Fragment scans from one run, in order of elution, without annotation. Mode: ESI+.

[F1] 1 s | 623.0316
over 50%	623.032,540.003
10 to 50%	477.986,558.015,475.989,393.964,455.982
up to 10%	415.964,331.943,541.003,413.971,457.977,351.948,289.932,478.980

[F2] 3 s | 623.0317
over 50%	623.032,540.004
10 to 50%	477.983,558.015,393.963,475.990,455.984,413.970,415.967
up to 10%	541.008,331.943,351.951,289.933,269.922

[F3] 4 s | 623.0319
over 50%	623.032,540.004
10 to 50%	477.986,558.014,475.987,455.983,393.964,413.969,415.966
up to 10%	331.944,541.006,351.948,457.977,289.930,269.922

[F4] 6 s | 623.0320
over 50%	623.032,540.003
10 to 50%	477.986,558.014,475.989,393.962,415.966,455.982
up to 10%	331.944,413.969,541.007,351.950,457.975,289.930

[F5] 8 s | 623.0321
over 50%	623.032,540.004
10 to 50%	477.985,558.015,393.963,475.991,455.982,413.971,415.964
up to 10%	541.007,331.943,351.949,289.932,457.977

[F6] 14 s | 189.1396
over 50%	84.049
10 to 50%	144.114,130.060
up to 10%	85.053,85.034,189.139,67.020,131.063,73.990

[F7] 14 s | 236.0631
over 50%	162.020,148.987
10 to 50%	177.045,236.062
up to 10%	178.047,164.018,179.044,149.990,163.023,192.071,150.987,176.037,104.078,176.983

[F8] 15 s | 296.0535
over 50%	104.078
10 to 50%	86.065,161.972,236.976
up to 10%	296.054,117.978,163.973,105.081,71.039,162.977,87.068,237.980,239.097,119.982,174.872,139.892

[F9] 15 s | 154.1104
over 50%	95.030
10 to 50%	110.043,83.028,154.111
up to 10%	96.034,93.014,68.015,82.020,107.044,81.013,67.008,69.019

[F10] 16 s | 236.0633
over 50%	162.020
10 to 50%	148.987,177.046,236.063
up to 10%	118.095,104.077,192.069,179.045,163.023,150.985,164.019,149.993,176.035,178.047,119.100,108.017,86.064,144.076,176.967

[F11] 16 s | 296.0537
over 50%	104.078,161.973
10 to 50%	86.065,236.976,117.978
up to 10%	296.053,162.976,163.971,118.095,105.081,238.975,119.976,195.959,71.040,178.076,94.899,112.867,237.980,95.030,166.071,116.080,193.085,230.125,139.889,118.982,167.083

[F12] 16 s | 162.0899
over 50%	102.062,162.090,103.010,84.997
up to 10%	86.001,83.016,104.014,160.113,101.030,119.046

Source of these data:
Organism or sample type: Clitocybe Gray Group
MS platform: impact HD
Sample: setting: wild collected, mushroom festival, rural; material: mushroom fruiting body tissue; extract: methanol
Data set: Mount Pisgah Mushrooms 2019 Samples
Tags: Mushrooms, Mount Pisgah
